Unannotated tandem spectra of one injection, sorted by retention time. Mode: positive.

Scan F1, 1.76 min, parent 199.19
182.224 : 7, 181.011 : 100
162.970 : 32, 158.022 : 96
157.087 : 14, 122.033 : 19
120.959 : 11, 112.021 : 10
111.053 : 64, 110.033 : 11
107.966 : 17, 107.052 : 9
101.077 : 10, 99.982 : 14
98.100 : 16, 96.924 : 19
96.003 : 9, 94.914 : 11
94.002 : 12, 92.881 : 17
83.897 : 23, 83.063 : 37
82.053 : 14, 81.037 : 17
72.045 : 8, 70.984 : 13
69.962 : 9, 68.953 : 16

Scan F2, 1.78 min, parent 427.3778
409.211 : 4, 385.987 : 13
380.893 : 5, 300.303 : 3
286.896 : 38, 268.973 : 100
219.140 : 2, 147.059 : 2
140.975 : 7, 131.150 : 3
128.897 : 23

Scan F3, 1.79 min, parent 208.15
190.943 : 2, 190.014 : 10
150.048 : 47, 148.922 : 2
146.022 : 100, 132.033 : 10
114.023 : 4, 95.951 : 13
93.957 : 3, 87.905 : 15
69.970 : 16

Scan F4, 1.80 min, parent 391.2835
374.818 : 3, 374.134 : 11
280.082 : 29, 278.896 : 19
261.829 : 9, 261.047 : 6
170.138 : 3, 167.953 : 13
166.897 : 24, 149.934 : 56
148.927 : 100

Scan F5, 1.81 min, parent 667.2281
650.365 : 34, 624.407 : 26
603.083 : 5, 570.280 : 12
490.033 : 10, 481.050 : 28
359.803 : 10, 317.054 : 100
316.124 : 8

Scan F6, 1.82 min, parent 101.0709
84.042 : 18, 82.931 : 100
73.949 : 5, 72.890 : 22
71.973 : 7, 61.007 : 5
56.047 : 3, 54.908 : 8

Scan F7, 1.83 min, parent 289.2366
272.116 : 44, 271.128 : 100
265.711 : 10, 257.116 : 6
254.084 : 6, 247.838 : 9
247.158 : 28, 246.285 : 12
245.202 : 28, 243.010 : 19
229.272 : 35, 216.803 : 21
214.111 : 39, 207.221 : 6
206.031 : 6, 188.917 : 2
185.118 : 22, 175.949 : 7
171.162 : 15, 162.083 : 2
153.015 : 12, 144.939 : 54
133.113 : 4, 121.080 : 10
120.111 : 10, 109.031 : 4
90.950 : 10, 85.075 : 19

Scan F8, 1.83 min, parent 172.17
154.919 : 18, 154.020 : 20
144.970 : 2, 144.101 : 5
135.888 : 2, 130.883 : 4
129.962 : 14, 125.861 : 31
116.021 : 49, 113.913 : 2
98.042 : 2, 89.989 : 24
88.932 : 41, 87.893 : 2
84.055 : 3, 80.981 : 2
72.946 : 4, 71.915 : 100

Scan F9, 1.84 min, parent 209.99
195.205 : 5, 194.090 : 48
193.142 : 14, 192.016 : 86
181.228 : 18, 180.097 : 7
179.058 : 3, 173.897 : 40
168.815 : 100, 168.127 : 11
167.168 : 8, 165.148 : 17
152.075 : 6, 151.013 : 19
149.966 : 8, 147.133 : 38
145.863 : 14, 137.950 : 5
134.945 : 6, 131.953 : 4
125.871 : 3, 120.990 : 4
114.147 : 7, 111.943 : 4
108.030 : 2, 97.071 : 5
79.960 : 3, 72.075 : 4

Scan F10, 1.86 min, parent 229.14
212.201 : 3, 211.052 : 100
193.247 : 9, 187.953 : 3
186.782 : 2, 169.187 : 5
159.179 : 2, 155.022 : 3
151.034 : 7, 146.870 : 34
142.185 : 13, 141.022 : 3
128.862 : 36, 127.057 : 2

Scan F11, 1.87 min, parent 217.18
199.047 : 100, 194.141 : 9
190.241 : 10, 189.055 : 9
185.115 : 22, 181.004 : 6
175.943 : 27, 175.066 : 7
174.030 : 3, 172.959 : 49
172.149 : 5, 171.121 : 2
167.912 : 4, 161.108 : 5
156.931 : 11, 154.939 : 96
150.925 : 6, 148.963 : 4
147.063 : 12, 144.990 : 34
136.081 : 10, 131.044 : 2
128.979 : 11, 126.959 : 14
105.024 : 3, 82.875 : 3
72.947 : 21

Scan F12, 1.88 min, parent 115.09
97.859 : 26, 96.882 : 100
88.091 : 55, 87.022 : 16
85.022 : 20, 79.984 : 5
73.948 : 86, 72.882 : 47
71.897 : 28, 69.975 : 11
68.901 : 5, 56.946 : 3

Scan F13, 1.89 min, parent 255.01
237.150 : 100, 236.063 : 14
222.171 : 8, 213.062 : 5
210.988 : 7, 210.154 : 7
208.172 : 4, 205.169 : 3
199.008 : 12, 198.009 : 8
173.101 : 3, 170.845 : 6
155.985 : 7, 154.971 : 4
143.067 : 3, 139.067 : 4
130.024 : 53, 123.133 : 9
119.088 : 3, 111.018 : 9
97.098 : 9, 95.039 : 5
90.921 : 3, 87.885 : 66

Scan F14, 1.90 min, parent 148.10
131.000 : 2, 129.943 : 100
120.056 : 15, 115.974 : 4
112.110 : 5, 107.043 : 12
105.031 : 8, 91.037 : 5
61.886 : 4

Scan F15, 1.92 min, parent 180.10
163.019 : 15, 162.141 : 100
152.937 : 15, 152.049 : 22
150.043 : 16, 148.169 : 8
142.074 : 6, 139.030 : 6
137.871 : 9, 136.033 : 15
134.006 : 12, 121.020 : 90
119.985 : 9, 110.068 : 9
108.091 : 12, 107.137 : 19
95.073 : 7, 93.947 : 12
89.884 : 20, 88.002 : 14
80.104 : 12

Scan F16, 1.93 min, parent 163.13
145.075 : 12, 131.032 : 4
123.060 : 3, 121.873 : 25
120.880 : 100, 117.123 : 9
106.908 : 57, 104.924 : 2
101.991 : 5, 101.073 : 6
91.003 : 18, 89.028 : 14
73.033 : 5

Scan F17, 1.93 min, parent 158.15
141.056 : 8, 139.972 : 23
130.966 : 17, 128.043 : 3
125.981 : 4, 116.908 : 75
116.011 : 17, 115.129 : 2
112.987 : 2, 106.933 : 18
101.998 : 100, 100.129 : 7
98.138 : 3, 95.113 : 3
88.004 : 4, 74.043 : 2

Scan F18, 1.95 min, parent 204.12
186.122 : 8, 162.912 : 11
144.966 : 88, 144.024 : 6
84.897 : 100, 59.899 : 17

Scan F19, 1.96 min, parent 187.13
169.969 : 10, 168.995 : 100
163.992 : 3, 159.064 : 8
155.028 : 9, 145.855 : 4
145.099 : 10, 143.042 : 2
142.016 : 7, 141.081 : 26
139.111 : 2, 137.097 : 9
134.851 : 5, 131.065 : 7
130.135 : 3, 128.984 : 4
128.079 : 4, 127.058 : 3
116.091 : 4, 112.989 : 14
108.879 : 4, 98.911 : 4
93.021 : 2, 87.964 : 25
81.103 : 3

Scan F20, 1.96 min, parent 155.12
139.922 : 2, 137.964 : 6
136.990 : 100, 126.948 : 18
114.137 : 2, 112.999 : 11
112.126 : 4, 110.944 : 5
108.950 : 38, 97.048 : 4
94.902 : 7, 85.968 : 2
72.917 : 15

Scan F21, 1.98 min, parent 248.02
230.916 : 100, 229.799 : 29
229.110 : 23, 225.030 : 6
215.877 : 3, 205.953 : 3
189.010 : 46, 177.124 : 4
172.060 : 3, 168.060 : 8
159.115 : 2, 156.206 : 12
150.079 : 4, 146.087 : 4
145.115 : 4, 133.141 : 17
120.836 : 9, 107.038 : 5
101.126 : 2, 85.888 : 2
85.023 : 14

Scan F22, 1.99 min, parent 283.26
266.190 : 8, 265.106 : 100
255.149 : 7, 251.231 : 6
250.099 : 6, 248.053 : 4
247.018 : 25, 241.126 : 10
239.211 : 5, 237.860 : 4
237.200 : 5, 223.101 : 11
219.214 : 5, 215.120 : 7
212.192 : 5, 209.230 : 5
205.160 : 10, 195.184 : 7
182.945 : 6, 177.093 : 17
169.166 : 8, 155.170 : 6
149.059 : 7, 135.072 : 5
132.970 : 15, 121.155 : 4
95.034 : 6, 88.868 : 11

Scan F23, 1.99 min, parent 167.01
151.938 : 5, 149.987 : 23
149.023 : 100, 143.947 : 3
138.971 : 30, 131.058 : 6
124.939 : 48, 124.040 : 12
122.984 : 4, 120.861 : 35
110.998 : 17, 107.905 : 5
106.998 : 12, 96.961 : 3
95.017 : 3, 93.027 : 2
85.027 : 6, 68.933 : 4

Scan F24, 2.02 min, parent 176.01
158.988 : 6, 157.881 : 100
157.035 : 6, 148.970 : 5
147.988 : 32, 140.180 : 14
133.941 : 54, 132.885 : 4
130.984 : 19, 130.050 : 13
119.093 : 9, 118.144 : 17
116.060 : 60, 113.045 : 5
101.962 : 4, 100.034 : 9
91.000 : 3, 88.009 : 10
87.027 : 8, 83.998 : 25
83.030 : 9, 77.024 : 5

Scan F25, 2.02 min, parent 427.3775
410.474 : 35, 409.750 : 2
392.750 : 3, 386.766 : 26
346.743 : 14, 346.196 : 19
341.364 : 9, 333.366 : 10
329.778 : 11, 316.333 : 3
288.136 : 59, 287.110 : 53
280.073 : 20, 269.991 : 100
269.328 : 26, 268.759 : 78
254.953 : 8, 225.945 : 12
156.122 : 10, 150.000 : 4
130.149 : 36, 129.043 : 32

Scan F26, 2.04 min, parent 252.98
237.168 : 2, 235.791 : 100
235.169 : 35, 234.070 : 3
225.163 : 2, 224.137 : 3
217.904 : 4, 211.934 : 4
210.106 : 2, 208.258 : 2
207.184 : 2, 196.997 : 32
194.052 : 4, 193.137 : 2
161.009 : 3, 121.120 : 3

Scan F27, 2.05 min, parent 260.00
251.249 : 20, 243.092 : 100
241.786 : 71, 241.032 : 14
236.243 : 13, 232.998 : 8
232.026 : 10, 231.195 : 8
224.222 : 21, 210.137 : 6
204.077 : 21, 201.118 : 7
196.949 : 8, 189.093 : 13
183.167 : 22, 175.139 : 9
172.046 : 10, 170.994 : 32
161.190 : 7, 150.093 : 21
146.968 : 65, 143.158 : 15
128.031 : 7, 123.949 : 14
121.123 : 23, 112.882 : 8
109.031 : 14, 83.113 : 7

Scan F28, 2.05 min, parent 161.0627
144.971 : 4, 143.965 : 6
137.935 : 7, 133.869 : 3
119.920 : 100, 118.890 : 36
71.938 : 5

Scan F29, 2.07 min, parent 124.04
106.946 : 100, 105.959 : 13
97.014 : 29, 83.018 : 28

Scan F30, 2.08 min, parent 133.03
115.925 : 100, 115.095 : 83
104.917 : 3, 100.977 : 18
97.091 : 3, 89.937 : 3
89.099 : 36, 87.962 : 80
87.019 : 53, 78.997 : 7
75.990 : 3, 73.910 : 5
72.954 : 5, 72.027 : 3
70.957 : 4, 58.004 : 3

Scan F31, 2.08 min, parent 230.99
222.070 : 12, 214.035 : 34
213.059 : 47, 212.158 : 17
203.033 : 8, 195.000 : 100
189.821 : 37, 189.160 : 17
187.982 : 13, 185.155 : 8
175.203 : 4, 173.203 : 15
172.128 : 15, 170.912 : 9
170.065 : 8, 150.972 : 12
149.112 : 14, 147.112 : 4
127.091 : 5, 102.004 : 7

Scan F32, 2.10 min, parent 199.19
182.175 : 21, 180.983 : 100
163.048 : 31, 157.981 : 92
157.168 : 27, 152.952 : 16
149.099 : 12, 139.069 : 17
136.104 : 16, 128.968 : 11
122.107 : 10, 114.111 : 10
112.036 : 16, 110.983 : 41
110.009 : 11, 108.076 : 17
107.074 : 15, 100.002 : 23
97.882 : 26, 96.977 : 33
96.054 : 19, 92.920 : 16
85.945 : 11, 83.952 : 31
83.028 : 38, 81.874 : 16
80.899 : 22, 70.000 : 10

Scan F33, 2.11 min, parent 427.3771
410.335 : 2, 409.283 : 4
389.997 : 5, 287.132 : 44
269.056 : 100, 251.235 : 5
128.985 : 26

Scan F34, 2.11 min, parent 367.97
350.087 : 82, 349.380 : 16
345.295 : 3, 331.803 : 34
326.897 : 39, 323.033 : 8
322.197 : 4, 304.995 : 14
293.959 : 4, 289.123 : 8
268.980 : 25, 255.199 : 10
252.824 : 100, 250.169 : 10
238.028 : 4, 220.921 : 7
199.921 : 37, 171.209 : 7

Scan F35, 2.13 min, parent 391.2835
280.024 : 30, 278.880 : 13
262.000 : 4, 167.985 : 17
166.963 : 26, 149.915 : 42
148.988 : 100

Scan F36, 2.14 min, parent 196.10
181.012 : 3, 179.087 : 19
178.049 : 100, 172.894 : 4
168.153 : 17, 161.035 : 41
154.845 : 76, 152.990 : 4
152.083 : 3, 149.991 : 4
139.029 : 5, 138.094 : 9
137.022 : 5, 135.070 : 3
133.083 : 7, 126.017 : 3
123.046 : 6, 120.085 : 3
119.029 : 4, 112.111 : 9
111.115 : 3, 109.037 : 6
95.031 : 7, 90.897 : 2
89.911 : 2, 89.043 : 3
83.887 : 10, 67.033 : 3

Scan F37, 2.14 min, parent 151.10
132.990 : 67, 127.977 : 2
124.042 : 4, 122.884 : 17
109.962 : 30, 109.079 : 2
107.984 : 2, 106.982 : 7
88.898 : 100, 81.102 : 3

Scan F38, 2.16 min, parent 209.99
200.952 : 6, 194.217 : 68
193.100 : 85, 191.994 : 58
191.224 : 39, 188.778 : 4
186.787 : 4, 183.191 : 12
181.870 : 4, 178.158 : 8
173.885 : 82, 166.990 : 8
166.212 : 11, 164.099 : 11
160.007 : 5, 154.103 : 48
153.097 : 8, 152.013 : 12
149.935 : 18, 149.168 : 6
147.990 : 20, 135.180 : 4
129.984 : 100, 127.070 : 20
125.124 : 6, 102.990 : 6
96.923 : 7, 87.075 : 5

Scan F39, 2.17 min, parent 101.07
85.915 : 5, 83.945 : 35
82.916 : 100, 73.899 : 9
73.072 : 23, 72.043 : 32
58.899 : 85, 57.942 : 13
55.043 : 8

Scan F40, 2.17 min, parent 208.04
191.038 : 34, 190.031 : 81
189.046 : 5, 187.164 : 10
184.876 : 12, 179.978 : 13
172.957 : 5, 169.917 : 3
166.832 : 100, 166.058 : 12
164.878 : 6, 164.107 : 6
152.057 : 14, 151.115 : 3
149.048 : 41, 148.085 : 18
144.940 : 5, 144.116 : 22
137.055 : 41, 135.171 : 27
124.058 : 18, 118.912 : 12
98.071 : 8, 95.952 : 7
86.001 : 13

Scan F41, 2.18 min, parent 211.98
194.937 : 34, 194.027 : 51
193.100 : 23, 185.156 : 4
184.144 : 15, 182.120 : 3
177.962 : 11, 175.842 : 19
173.805 : 8, 170.950 : 90
170.142 : 100, 168.964 : 8
167.095 : 15, 165.138 : 7
156.059 : 6, 152.030 : 6
149.996 : 3, 149.027 : 3
147.090 : 2, 141.070 : 17
138.165 : 3, 135.178 : 3
126.946 : 7, 123.910 : 8
122.987 : 7, 111.049 : 5
94.890 : 5, 93.956 : 11

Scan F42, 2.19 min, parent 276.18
259.059 : 32, 258.037 : 100
257.028 : 6, 252.944 : 9
247.964 : 25, 243.814 : 28
241.113 : 11, 235.867 : 21
234.977 : 82, 232.096 : 20
201.029 : 13, 198.235 : 28
197.077 : 18, 196.083 : 3
187.131 : 36, 169.944 : 10
164.916 : 11, 157.956 : 9
154.049 : 4

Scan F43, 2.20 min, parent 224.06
208.144 : 17, 207.139 : 7
206.107 : 7, 205.149 : 6
201.048 : 7, 193.182 : 2
182.961 : 65, 180.091 : 5
179.186 : 7, 177.962 : 100
177.115 : 26, 164.936 : 74
162.932 : 3, 158.154 : 3
152.061 : 3, 144.122 : 7
138.040 : 2, 125.054 : 4
120.928 : 22, 92.951 : 14
81.000 : 2, 76.978 : 2

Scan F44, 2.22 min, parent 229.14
211.830 : 3, 210.962 : 100
193.166 : 11, 187.966 : 3
173.150 : 2, 150.956 : 3
146.865 : 24, 141.107 : 3
128.944 : 27, 122.931 : 3
83.037 : 3

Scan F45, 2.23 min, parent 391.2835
375.917 : 5, 374.794 : 8
369.654 : 13, 351.787 : 10
339.054 : 22, 322.219 : 18
313.125 : 13, 296.994 : 13
281.185 : 63, 280.149 : 23
265.262 : 46, 262.215 : 7
221.121 : 4, 168.969 : 5
168.043 : 57, 167.027 : 29
159.028 : 11, 150.925 : 87
150.087 : 63, 148.991 : 100

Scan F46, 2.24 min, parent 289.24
272.256 : 59, 262.033 : 14
253.175 : 29, 252.112 : 15
247.869 : 92, 245.114 : 11
242.965 : 8, 235.831 : 19
235.283 : 6, 229.215 : 8
228.083 : 4, 208.781 : 16
202.805 : 29, 184.880 : 12
175.125 : 8, 171.167 : 4
159.194 : 10, 156.126 : 6
148.076 : 30, 144.874 : 100
135.003 : 21, 118.083 : 4
109.123 : 20

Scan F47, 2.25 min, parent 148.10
131.084 : 44, 126.863 : 45
120.019 : 90, 117.996 : 26
117.000 : 2, 115.004 : 21
112.034 : 6, 106.896 : 22
104.995 : 52, 103.898 : 100
102.034 : 50, 86.090 : 15

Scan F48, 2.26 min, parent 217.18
199.778 : 13, 198.994 : 100
189.082 : 17, 185.080 : 4
184.066 : 2, 181.030 : 3
176.002 : 12, 175.154 : 10
172.901 : 19, 172.176 : 8
170.915 : 3, 160.981 : 4
155.083 : 40, 147.959 : 4
147.025 : 4, 144.953 : 6
138.935 : 7, 130.970 : 2
130.093 : 4, 129.020 : 8
127.027 : 9, 123.035 : 2
111.079 : 4, 107.012 : 2
80.967 : 3

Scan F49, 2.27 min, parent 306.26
288.954 : 100, 279.002 : 2
271.105 : 3, 269.741 : 24
268.935 : 2, 265.122 : 4
253.003 : 7, 247.137 : 2
200.980 : 16, 145.007 : 11

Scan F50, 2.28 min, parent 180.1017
172.011 : 57, 166.194 : 3
164.021 : 17, 162.949 : 77
154.099 : 7, 151.009 : 4
144.923 : 27, 139.871 : 100
138.884 : 3, 136.877 : 6
135.065 : 17, 129.040 : 6
126.040 : 3, 125.029 : 14
122.078 : 33, 120.992 : 25
111.095 : 6, 106.867 : 3
98.896 : 4, 94.908 : 4
81.001 : 2, 70.909 : 3

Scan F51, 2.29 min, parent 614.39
597.083 : 3, 596.296 : 32
572.634 : 9, 550.360 : 9
543.464 : 14, 524.644 : 28
523.762 : 22, 516.367 : 8
485.142 : 88, 468.367 : 15
414.367 : 20, 356.948 : 21
356.229 : 100, 355.185 : 62
196.969 : 53

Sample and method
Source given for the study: sea water
MS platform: TSQ Vantage (Thermo Scientific)
This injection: method: reverse phase LC, TSQ Vantage SRM, ESI; setting: coastal bay, surface water; material: surface seawater
Dataset: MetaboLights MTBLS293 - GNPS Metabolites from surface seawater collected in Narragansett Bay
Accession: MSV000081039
